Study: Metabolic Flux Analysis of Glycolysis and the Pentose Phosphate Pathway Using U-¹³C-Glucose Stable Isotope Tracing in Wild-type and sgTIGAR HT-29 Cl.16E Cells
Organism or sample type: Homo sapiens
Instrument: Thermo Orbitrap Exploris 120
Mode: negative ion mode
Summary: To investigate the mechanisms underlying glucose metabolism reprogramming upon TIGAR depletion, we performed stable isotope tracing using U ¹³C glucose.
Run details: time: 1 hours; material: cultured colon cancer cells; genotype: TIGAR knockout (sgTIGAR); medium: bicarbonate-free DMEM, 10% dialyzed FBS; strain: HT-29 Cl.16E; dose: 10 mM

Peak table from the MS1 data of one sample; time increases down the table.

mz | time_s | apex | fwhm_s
367.3580 | 21 | 2.1e5 | 1
357.1496 | 21 | 2.1e5 | 1
321.2069 | 21 | 1.5e6 | 2
899.3462 | 21 | 1.4e6 | 2
507.2879 | 21 | 7.2e5 | 2
547.3075 | 21 | 5.8e5 | 1
418.9734 | 21 | 4.9e5 | 2
427.0534 | 21 | 4.5e5 | 4
413.1969 | 21 | 4.4e5 | 2
160.8420 | 21 | 4.2e5 | 2
243.8994 | 21 | 4.1e5 | 2
433.2151 | 21 | 3.6e5 | 2
421.2266 | 21 | 2.7e5 | 1
83.0251 | 21 | 2.3e5 | 1
126.9051 | 21 | 2.2e5 | 3
678.3857 | 21 | 2.1e5 | 1
800.3085 | 22 | 1.4e6 | 2
891.3676 | 22 | 9.2e5 | 1
802.3053 | 22 | 7.9e5 | 2
425.0566 | 22 | 7.6e5 | 3
791.4869 | 22 | 7.4e5 | 2
472.0653 | 22 | 5.1e5 | 3
337.3111 | 22 | 5.0e5 | 2
158.9391 | 22 | 3.7e5 | 4
714.4518 | 22 | 3.1e5 | 2
529.3171 | 22 | 3.0e5 | 2
745.5022 | 22 | 1.6e6 | 2
490.9617 | 22 | 1.3e6 | 2
765.2633 | 22 | 9.3e5 | 2
211.1339 | 22 | 8.2e5 | 2
223.1340 | 22 | 4.9e5 | 3
337.2055 | 22 | 4.8e5 | 1
225.0252 | 22 | 3.8e5 | 5
236.1054 | 22 | 3.1e5 | 3
117.9287 | 22 | 2.2e5 | 2
474.2214 | 22 | 1.6e6 | 2
293.1796 | 22 | 1.4e6 | 2
773.5333 | 22 | 1.0e6 | 2
239.0597 | 22 | 1.0e6 | 4
656.5009 | 22 | 9.8e5 | 2
713.3214 | 22 | 9.5e5 | 1
368.2417 | 22 | 8.0e5 | 1
381.2316 | 22 | 5.8e5 | 3
78.8146 | 22 | 4.8e5 | 2
407.1874 | 22 | 4.7e5 | 1
447.2703 | 22 | 4.1e5 | 1
711.3062 | 22 | 4.0e5 | 2
79.0365 | 22 | 3.6e5 | 2
297.2798 | 22 | 3.4e5 | 4
606.9160 | 22 | 3.4e5 | 4
381.2409 | 22 | 3.3e5 | 1
385.2361 | 22 | 3.1e5 | 4
366.2261 | 22 | 2.7e5 | 2
269.7435 | 22 | 2.5e5 | 3
329.2486 | 22 | 1.9e6 | 2
363.2516 | 22 | 1.6e6 | 3
492.0460 | 22 | 1.6e6 | 2
842.5917 | 22 | 1.5e6 | 5
112.9856 | 22 | 1.3e6 | 5
751.2477 | 22 | 1.3e6 | 2
201.0710 | 22 | 1.1e6 | 3
729.2969 | 22 | 1.1e6 | 2
309.1743 | 22 | 1.1e6 | 2
864.5763 | 22 | 1.1e6 | 5
472.0562 | 22 | 9.1e5 | 2
309.2799 | 22 | 8.7e5 | 3
686.2933 | 22 | 8.3e5 | 1
487.0511 | 22 | 8.2e5 | 2
221.1547 | 22 | 7.4e5 | 3
340.2104 | 22 | 7.3e5 | 4
353.2002 | 22 | 7.2e5 | 2
753.2958 | 22 | 7.0e5 | 2
803.3090 | 22 | 6.5e5 | 2
801.3119 | 22 | 6.5e5 | 2
717.4709 | 22 | 6.3e5 | 1
154.9905 | 22 | 5.9e5 | 3
850.5964 | 22 | 5.6e5 | 4
679.2809 | 22 | 5.6e5 | 2
368.9765 | 22 | 5.4e5 | 2
727.2809 | 22 | 5.4e5 | 1
867.5945 | 22 | 5.3e5 | 4
852.6109 | 22 | 5.3e5 | 1
277.1808 | 22 | 5.1e5 | 2
285.0535 | 22 | 4.8e5 | 3
395.2441 | 22 | 4.8e5 | 3
346.2071 | 22 | 4.5e5 | 2
307.2643 | 22 | 4.5e5 | 2
121.2702 | 22 | 4.1e5 | 2
695.3121 | 22 | 4.0e5 | 2
826.5964 | 22 | 3.7e5 | 3
686.4203 | 22 | 3.3e5 | 2
75.8115 | 22 | 3.0e5 | 1
224.0316 | 22 | 2.3e5 | 6
267.2329 | 23 | 1.9e6 | 3
289.0870 | 23 | 1.5e6 | 2
347.2035 | 23 | 1.1e6 | 3
737.2322 | 23 | 1.0e6 | 2
739.2295 | 23 | 9.3e5 | 2
75.7000 | 23 | 8.9e5 | 2
838.5603 | 23 | 8.7e5 | 4
738.2357 | 23 | 8.2e5 | 1
533.4550 | 23 | 7.6e5 | 1
75.9219 | 23 | 4.9e5 | 2
667.2810 | 23 | 4.1e5 | 2
606.9265 | 23 | 4.0e5 | 2
299.1490 | 23 | 3.7e5 | 3
479.0249 | 23 | 3.5e5 | 2
183.0120 | 23 | 3.3e5 | 2
729.2782 | 23 | 3.2e5 | 2
755.2953 | 23 | 2.8e5 | 4
691.2117 | 23 | 2.8e5 | 2
700.4358 | 23 | 2.5e5 | 2
167.1440 | 23 | 2.2e5 | 2
157.0239 | 23 | 1.2e6 | 1
318.9798 | 23 | 6.2e5 | 2
868.6055 | 23 | 5.4e5 | 3
891.5944 | 23 | 4.3e5 | 3
90.0097 | 23 | 4.3e5 | 2
268.9829 | 23 | 4.2e5 | 1
193.0870 | 23 | 4.0e5 | 3
419.2391 | 23 | 3.8e5 | 4
197.1546 | 23 | 3.8e5 | 2
490.0600 | 23 | 3.6e5 | 2
89.0244 | 23 | 3.4e5 | 7
166.0509 | 23 | 3.4e5 | 2
93.8458 | 23 | 2.6e5 | 5
793.5010 | 23 | 2.6e5 | 3
171.1027 | 23 | 2.1e5 | 4
685.2901 | 23 | 1.4e6 | 2
802.5972 | 23 | 1.3e6 | 4
184.9843 | 23 | 9.7e5 | 2
843.5947 | 23 | 8.2e5 | 5
200.0119 | 23 | 7.3e5 | 1
91.0302 | 23 | 7.2e5 | 1
87.8405 | 23 | 5.3e5 | 1
836.5441 | 23 | 4.3e5 | 3
824.5813 | 23 | 4.1e5 | 4
830.6280 | 23 | 4.0e5 | 4
210.0772 | 23 | 3.8e5 | 2
298.1296 | 23 | 3.7e5 | 10
840.5761 | 23 | 1.1e6 | 4
866.5920 | 23 | 8.9e5 | 4
815.5639 | 23 | 7.9e5 | 4
299.2016 | 23 | 7.3e5 | 3
801.5772 | 23 | 4.9e5 | 4
371.2819 | 23 | 4.6e5 | 2
426.9677 | 23 | 3.9e5 | 2
723.2172 | 23 | 3.1e5 | 1
899.5823 | 23 | 2.7e5 | 5
323.1686 | 23 | 2.3e5 | 2
249.1496 | 24 | 1.9e6 | 2
748.5285 | 24 | 1.8e6 | 4
722.5141 | 24 | 1.7e6 | 4
799.5608 | 24 | 1.1e6 | 4
277.1445 | 24 | 9.4e5 | 1
830.5916 | 24 | 8.9e5 | 5
238.0722 | 24 | 8.3e5 | 1
224.0279 | 24 | 7.1e5 | 5
772.5293 | 24 | 7.0e5 | 3
90.7312 | 24 | 6.0e5 | 5
827.5931 | 24 | 5.6e5 | 3
158.0611 | 24 | 5.6e5 | 1
805.6153 | 24 | 5.4e5 | 4
653.2651 | 24 | 5.0e5 | 2
341.2697 | 24 | 3.9e5 | 2
766.5389 | 24 | 3.7e5 | 3
800.5826 | 24 | 3.6e5 | 2
149.0096 | 24 | 3.6e5 | 1
794.5378 | 24 | 3.1e5 | 5
208.0727 | 24 | 3.0e5 | 2
802.5602 | 24 | 1.1e6 | 5
773.5475 | 24 | 8.8e5 | 4
277.2173 | 24 | 7.1e5 | 2
357.1495 | 24 | 7.0e5 | 4
165.0409 | 24 | 6.6e5 | 2
152.0353 | 24 | 5.5e5 | 1
580.2681 | 24 | 5.4e5 | 2
771.5296 | 24 | 4.9e5 | 4
736.4922 | 24 | 4.8e5 | 4
321.2200 | 24 | 4.0e5 | 3
748.5496 | 24 | 3.9e5 | 5
789.5271 | 24 | 3.5e5 | 3
490.2291 | 24 | 3.0e5 | 2
750.5650 | 24 | 2.6e5 | 2
641.0905 | 24 | 2.6e5 | 6
299.0265 | 24 | 2.2e5 | 2
299.2591 | 24 | 1.2e6 | 4
814.5607 | 24 | 1.2e6 | 4
841.5788 | 24 | 5.7e5 | 4
839.5636 | 24 | 5.2e5 | 3
85.0043 | 24 | 4.8e5 | 2
422.3276 | 24 | 4.5e5 | 2
353.2098 | 24 | 4.3e5 | 4
756.2937 | 24 | 4.0e5 | 3
218.9861 | 24 | 3.1e5 | 1
821.5665 | 24 | 2.9e5 | 4
354.2471 | 25 | 1.8e6 | 3
776.5807 | 25 | 1.7e6 | 5
370.2784 | 25 | 1.4e6 | 2
776.5445 | 25 | 1.3e6 | 4
